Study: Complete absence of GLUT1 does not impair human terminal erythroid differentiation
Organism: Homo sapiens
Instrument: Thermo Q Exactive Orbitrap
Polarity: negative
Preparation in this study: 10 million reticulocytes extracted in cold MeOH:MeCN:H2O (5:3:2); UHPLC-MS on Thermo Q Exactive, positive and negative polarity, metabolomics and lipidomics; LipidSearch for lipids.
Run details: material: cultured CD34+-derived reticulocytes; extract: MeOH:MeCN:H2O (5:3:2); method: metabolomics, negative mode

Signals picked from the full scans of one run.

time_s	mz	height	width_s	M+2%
40	443.9594	6.5e3	4	-
41	516.9275	8.3e3	3	-
41	470.9872	6.3e4	4	-
41	320.9967	6.3e4	7	-
41	524.9588	6.1e4	4	-
41	99.0048	5.5e4	11	-
41	428.9401	5.5e4	6	-
41	523.0005	4.5e4	4	-
41	224.9777	4.4e4	8	-
41	620.9779	3.8e4	4	-
41	469.0288	3.5e4	5	-
41	537.0163	3.4e4	4	-
41	390.9426	3.2e4	5	-
41	554.9482	3.0e4	5	-
41	466.9380	2.8e4	6	-
41	485.0030	2.7e4	5	-
41	568.9639	2.5e4	4	-
41	458.9300	2.4e4	5	-
41	634.9930	2.3e4	4	-
41	590.9881	2.1e4	4	-
41	576.9722	1.9e4	5	-
41	636.9518	1.9e4	5	-
41	646.9187	1.7e4	4	-
41	418.9737	1.7e4	5	-
41	650.9669	1.6e4	5	-
41	704.9398	1.3e4	5	-
41	500.9769	1.3e4	4	-
41	672.9915	1.2e4	2	-
41	336.9707	1.1e4	4	-
41	730.8811	1.0e4	2	-
41	687.0073	1.0e4	2	-
41	756.9528	9.8e3	2	-
41	570.8601	9.7e3	4	-
41	294.9634	9.5e3	4	-
41	742.9390	8.7e3	2	-
41	720.9141	8.1e3	2	-
41	744.8963	7.8e3	2	-
41	317.9511	7.1e3	6	-
41	354.8799	6.6e3	4	-
41	284.8949	6.6e3	6	-
